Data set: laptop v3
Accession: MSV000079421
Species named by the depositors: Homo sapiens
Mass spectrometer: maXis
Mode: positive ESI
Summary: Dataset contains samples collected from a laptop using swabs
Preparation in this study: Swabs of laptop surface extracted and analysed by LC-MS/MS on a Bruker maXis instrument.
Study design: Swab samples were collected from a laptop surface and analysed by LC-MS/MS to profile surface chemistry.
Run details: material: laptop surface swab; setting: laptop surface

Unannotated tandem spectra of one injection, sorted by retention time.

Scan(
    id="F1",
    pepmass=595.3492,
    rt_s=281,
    peaks=[(595.344, 999), (477.249, 332), (379.208, 245), (335.183, 236), (263.165, 230), (593.322, 230), (593.354, 230), (209.116, 226), (335.220, 214), (435.243, 180), (311.171, 176), (149.095, 166), (378.194, 151), (219.100, 147), (535.280, 133), (307.189, 131), (261.109, 129), (303.155, 129), (345.139, 122), (199.114, 120), (210.124, 120), (225.049, 120)]
)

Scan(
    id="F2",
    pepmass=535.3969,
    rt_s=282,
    peaks=[(535.396, 999), (184.073, 512), (533.376, 483), (249.143, 355), (419.239, 343), (393.232, 299), (518.338, 283), (145.030, 250), (251.123, 231), (533.302, 221), (177.049, 219), (319.156, 184), (107.085, 182), (389.226, 165), (393.260, 163), (477.282, 163), (489.315, 161), (166.061, 159), (377.192, 159), (335.174, 155), (125.000, 153), (517.297, 149)]
)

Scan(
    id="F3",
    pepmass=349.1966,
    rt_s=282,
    peaks=[(349.196, 999), (347.183, 254), (187.112, 133), (207.100, 121), (259.149, 119), (283.162, 119), (282.165, 111), (333.382, 111), (66.099, 108), (181.087, 108), (221.152, 106), (91.054, 104), (172.103, 104), (258.225, 104), (193.011, 102), (317.807, 102), (173.080, 100), (135.117, 98), (143.053, 98), (151.071, 96), (161.091, 96), (267.139, 96)]
)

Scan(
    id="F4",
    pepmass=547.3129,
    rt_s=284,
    peaks=[(545.341, 999), (335.181, 400), (157.081, 317), (335.215, 299), (387.236, 267), (227.127, 257), (359.207, 247), (245.137, 235), (544.327, 231), (545.240, 206), (385.225, 202), (277.177, 198), (337.103, 188), (259.168, 182), (125.097, 172), (403.219, 172), (143.074, 164), (515.165, 160), (317.166, 158), (373.225, 158), (342.189, 156), (431.281, 156)]
)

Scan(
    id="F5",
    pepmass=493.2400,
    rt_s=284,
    peaks=[(493.240, 999), (249.110, 175), (491.299, 133), (321.141, 114), (105.073, 112), (119.088, 109), (163.071, 96), (223.129, 95), (131.089, 86), (269.175, 82), (109.069, 80), (143.088, 77), (239.104, 77), (159.123, 76), (163.120, 71), (424.309, 70), (264.921, 67), (98.982, 65), (145.099, 65), (157.111, 65), (154.015, 62), (239.125, 62)]
)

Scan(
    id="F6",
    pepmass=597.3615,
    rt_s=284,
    peaks=[(597.358, 999), (409.261, 203), (595.345, 172), (353.230, 123), (595.360, 114), (379.211, 88), (213.046, 73), (579.346, 72), (191.100, 64), (249.148, 61), (269.086, 56), (351.213, 51), (359.719, 51), (153.084, 50), (210.168, 50), (479.253, 50), (184.083, 50), (309.176, 50), (160.126, 48), (179.106, 47), (335.213, 47), (440.234, 47)]
)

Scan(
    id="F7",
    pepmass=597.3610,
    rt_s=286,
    peaks=[(597.359, 999), (595.346, 421), (409.261, 101), (410.271, 100), (351.218, 98), (119.081, 97), (579.342, 95), (594.366, 95), (211.090, 94), (439.244, 92), (223.132, 88), (131.090, 82), (335.186, 75), (353.235, 75), (221.136, 72), (283.170, 72), (180.077, 68), (193.080, 66), (91.069, 65), (120.049, 65), (211.126, 64), (275.204, 64)]
)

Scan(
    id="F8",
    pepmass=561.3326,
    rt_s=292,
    peaks=[(227.128, 999), (171.103, 854), (377.231, 763), (125.094, 574), (401.217, 574), (559.327, 563), (421.259, 512), (447.273, 501), (111.080, 465), (245.136, 458), (213.108, 451), (355.210, 443), (387.238, 443), (544.340, 381), (415.232, 352), (157.084, 349), (155.112, 341), (211.132, 320), (545.346, 320), (369.228, 309), (335.180, 305), (373.220, 305)]
)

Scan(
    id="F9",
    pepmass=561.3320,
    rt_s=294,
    peaks=[(559.325, 999), (363.214, 504), (505.308, 441), (263.121, 421), (165.126, 416), (319.192, 407), (263.169, 402), (487.330, 402), (305.175, 392), (335.192, 392), (345.202, 387), (503.298, 387), (544.330, 382), (447.261, 377), (195.097, 372), (207.137, 348), (405.245, 343), (404.251, 333), (267.158, 313), (281.190, 313), (313.092, 313), (365.134, 313)]
)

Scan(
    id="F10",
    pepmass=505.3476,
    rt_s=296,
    peaks=[(503.326, 999), (505.348, 921), (503.298, 660), (133.103, 280), (488.344, 248), (279.158, 206), (447.237, 192), (175.111, 182), (126.070, 179), (104.978, 168), (148.115, 168), (503.244, 168), (227.058, 158), (285.324, 158), (255.068, 155), (502.293, 152), (224.173, 150), (451.321, 150), (275.204, 147), (319.269, 144), (154.062, 142), (140.105, 139)]
)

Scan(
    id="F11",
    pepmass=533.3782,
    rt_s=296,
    peaks=[(531.359, 999), (533.374, 557), (249.151, 347), (517.306, 224), (141.095, 186), (184.074, 186), (308.181, 186), (516.289, 184), (193.112, 181), (191.100, 179), (161.061, 170), (476.273, 165), (531.296, 165), (267.165, 161), (260.165, 154), (516.332, 152), (169.812, 150), (272.213, 150), (431.279, 143), (133.099, 138), (117.028, 136), (401.030, 131)]
)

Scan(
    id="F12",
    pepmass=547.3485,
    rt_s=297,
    peaks=[(545.341, 999), (431.282, 512), (447.272, 326), (415.235, 316), (307.190, 300), (432.284, 264), (359.242, 251), (173.129, 245), (217.142, 219), (449.282, 219), (361.234, 216), (388.246, 213), (149.137, 209), (431.257, 200), (143.110, 197), (347.218, 197), (180.095, 190), (451.232, 190), (491.327, 190), (357.140, 187), (463.107, 187), (487.309, 187)]
)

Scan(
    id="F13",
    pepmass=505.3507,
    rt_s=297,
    peaks=[(505.350, 999), (503.333, 733), (487.348, 382), (251.132, 230), (488.342, 198), (147.079, 189), (267.156, 189), (264.164, 184), (183.116, 181), (193.126, 177), (291.195, 165), (485.342, 150), (363.226, 145), (186.079, 143), (445.317, 143), (132.047, 138), (153.057, 138), (173.098, 138), (189.080, 138), (209.122, 138), (307.198, 138), (399.288, 135)]
)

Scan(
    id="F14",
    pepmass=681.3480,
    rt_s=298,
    peaks=[(681.346, 999), (493.240, 197), (211.092, 173), (679.391, 165), (679.429, 142), (184.076, 139), (437.213, 130), (404.247, 100), (337.227, 91), (438.225, 91), (209.115, 81), (419.257, 81), (297.133, 79), (171.101, 78), (365.131, 78), (249.108, 77), (283.146, 72), (455.227, 69), (471.270, 69), (491.310, 67), (494.248, 67), (678.389, 67)]
)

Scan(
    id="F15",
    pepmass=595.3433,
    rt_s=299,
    peaks=[(595.346, 999), (351.222, 395), (593.357, 301), (409.265, 240), (379.201, 238), (227.061, 227), (407.244, 201), (275.122, 189), (377.194, 189), (227.130, 165), (171.102, 161), (265.107, 159), (593.321, 159), (385.260, 157), (267.121, 155), (353.226, 155), (209.088, 144), (592.321, 140), (194.107, 138), (235.114, 134), (575.336, 134), (281.135, 129)]
)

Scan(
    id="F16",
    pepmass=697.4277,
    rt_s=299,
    peaks=[(697.430, 999), (695.396, 148), (184.091, 135), (439.208, 126), (279.159, 113), (365.220, 112), (151.115, 109), (265.078, 103), (571.329, 102), (509.323, 99), (195.108, 95), (375.210, 95), (509.209, 90), (523.300, 89), (202.134, 87), (161.129, 85), (105.067, 83), (331.164, 83), (74.968, 80), (247.143, 80), (334.185, 80), (510.359, 80)]
)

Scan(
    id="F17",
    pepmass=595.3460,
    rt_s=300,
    peaks=[(595.345, 999), (409.218, 212), (593.342, 172), (227.126, 137), (593.296, 118), (350.202, 108), (211.095, 96), (592.362, 96), (387.237, 95), (261.114, 84), (223.135, 83), (438.218, 83), (397.209, 82), (410.218, 82), (435.232, 80), (317.169, 76), (193.121, 75), (403.292, 73), (353.215, 72), (351.199, 71), (229.066, 67), (277.227, 65)]
)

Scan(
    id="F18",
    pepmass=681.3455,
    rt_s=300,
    peaks=[(681.346, 999), (267.122, 464), (679.458, 430), (443.188, 400), (679.326, 367), (158.099, 355), (494.240, 348), (147.113, 329), (199.108, 329), (184.072, 310), (317.180, 299), (403.244, 281), (537.315, 266), (380.207, 254), (137.022, 243), (508.238, 236), (194.093, 228), (249.135, 221), (493.239, 221), (677.464, 221), (99.002, 217), (391.169, 217)]
)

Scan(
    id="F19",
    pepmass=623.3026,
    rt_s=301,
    peaks=[(623.306, 999), (435.197, 404), (291.205, 215), (319.193, 209), (621.357, 203), (437.212, 201), (125.091, 185), (231.139, 175), (621.385, 173), (227.128, 165), (171.096, 164), (481.253, 158), (159.110, 142), (519.325, 138), (620.386, 134), (249.109, 130), (335.208, 126), (337.190, 126), (233.130, 122), (249.151, 120), (177.057, 116), (114.078, 112)]
)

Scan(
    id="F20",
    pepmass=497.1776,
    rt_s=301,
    peaks=[(497.175, 999), (381.090, 323), (233.075, 307), (277.069, 211), (109.102, 182), (95.086, 155), (203.182, 155), (147.081, 150), (452.250, 150), (132.070, 144), (161.101, 144), (211.053, 144), (188.842, 142), (236.161, 139), (371.712, 136), (145.070, 134), (195.088, 134), (211.131, 134), (165.085, 131), (461.300, 131), (112.021, 128), (132.864, 128)]
)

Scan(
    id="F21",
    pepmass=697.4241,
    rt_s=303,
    peaks=[(697.423, 999), (695.405, 339), (695.367, 317), (125.094, 253), (251.139, 251), (335.225, 185), (437.236, 178), (239.064, 158), (123.114, 154), (184.075, 154), (695.326, 151), (311.143, 149), (509.329, 149), (231.118, 144), (377.196, 144), (189.173, 141), (694.420, 141), (185.094, 139), (99.049, 136), (200.114, 136), (209.130, 136), (287.076, 136)]
)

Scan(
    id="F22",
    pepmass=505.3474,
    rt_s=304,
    peaks=[(505.349, 999), (503.329, 453), (317.171, 248), (487.334, 196), (91.056, 157), (191.111, 138), (488.334, 130), (163.104, 122), (445.292, 120), (151.112, 112), (232.129, 107), (349.199, 107), (165.085, 102), (267.163, 89), (72.982, 88), (249.148, 85), (106.069, 83), (131.090, 80), (184.045, 80), (437.983, 79), (193.143, 77), (345.356, 76)]
)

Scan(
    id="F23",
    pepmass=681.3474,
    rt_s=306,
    peaks=[(681.348, 999), (267.123, 411), (184.072, 315), (437.191, 273), (437.209, 226), (678.400, 224), (268.126, 212), (367.204, 212), (679.388, 212), (227.126, 191), (253.147, 187), (337.240, 170), (225.116, 161), (493.241, 159), (439.191, 154), (606.352, 147), (108.097, 145), (175.137, 145), (199.159, 145), (93.025, 140), (109.065, 140), (191.071, 140)]
)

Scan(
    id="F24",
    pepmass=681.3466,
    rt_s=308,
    peaks=[(681.348, 999), (267.122, 187), (437.222, 127), (493.244, 125), (495.244, 109), (184.073, 106), (125.098, 100), (679.360, 100), (163.072, 93), (494.242, 90), (679.379, 88), (227.129, 86), (171.096, 84), (365.128, 84), (209.123, 78), (287.111, 76), (367.243, 76), (679.422, 76), (149.094, 72), (175.123, 71), (421.226, 71), (143.091, 70)]
)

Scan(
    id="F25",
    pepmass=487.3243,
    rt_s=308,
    peaks=[(173.140, 999), (445.276, 912), (264.129, 774), (167.073, 712), (446.282, 712), (121.103, 699), (335.176, 687), (165.127, 675), (389.205, 675), (209.051, 662), (270.138, 662), (335.142, 662), (159.113, 649), (291.107, 649), (415.260, 649), (177.117, 637), (203.175, 637), (218.100, 637), (312.171, 637), (176.118, 624), (231.108, 624), (235.098, 612)]
)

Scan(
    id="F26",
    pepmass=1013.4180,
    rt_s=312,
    peaks=[(1013.417, 999), (953.400, 393), (331.203, 344), (451.243, 292), (305.187, 286), (893.383, 277), (833.358, 274), (131.080, 258), (155.084, 255), (521.305, 252), (565.341, 252), (391.222, 240), (141.069, 237), (834.369, 234), (713.324, 227), (714.301, 212), (803.918, 212), (417.256, 209), (175.111, 206), (653.290, 203), (439.337, 194), (151.115, 191)]
)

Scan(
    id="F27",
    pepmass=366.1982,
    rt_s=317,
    peaks=[(249.109, 999), (151.114, 624), (175.109, 616), (254.113, 581), (241.100, 560), (159.116, 482), (193.123, 468), (201.125, 446), (177.067, 418), (66.957, 411), (211.098, 411), (246.125, 404), (306.320, 404), (364.237, 404), (109.102, 383), (232.105, 383), (335.207, 376), (193.099, 361), (225.037, 361), (195.096, 354), (318.207, 354), (93.067, 347)]
)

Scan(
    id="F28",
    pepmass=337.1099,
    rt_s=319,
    peaks=[(105.032, 999), (149.062, 348), (160.993, 338), (179.002, 324), (161.995, 251), (162.997, 216), (56.969, 212), (106.036, 202), (107.053, 195), (107.083, 195), (174.099, 188), (173.098, 184), (122.059, 181), (180.003, 181), (191.112, 174), (86.100, 170), (223.043, 170), (177.124, 167), (301.077, 167), (109.103, 150), (199.142, 150), (291.199, 146)]
)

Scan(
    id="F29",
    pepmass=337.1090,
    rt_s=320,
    peaks=[(160.987, 999), (105.033, 867), (161.995, 831), (110.909, 495), (179.004, 486), (134.064, 477), (197.024, 460), (335.196, 451), (267.061, 433), (159.081, 425), (105.078, 407), (107.052, 398), (142.137, 398), (207.114, 398), (169.010, 380), (245.296, 380), (212.138, 363), (207.017, 354), (149.061, 336), (223.043, 336), (115.058, 327), (153.000, 327)]
)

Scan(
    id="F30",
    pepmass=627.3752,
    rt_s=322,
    peaks=[(227.129, 999), (337.106, 596), (624.367, 437), (439.280, 414), (429.262, 389), (125.094, 348), (312.155, 322), (381.196, 314), (397.220, 307), (161.097, 296), (415.230, 296), (421.269, 296), (228.128, 289), (585.332, 278), (625.318, 270), (625.363, 263), (172.109, 259), (293.218, 248), (317.210, 248), (171.102, 237), (371.157, 237), (609.382, 229)]
)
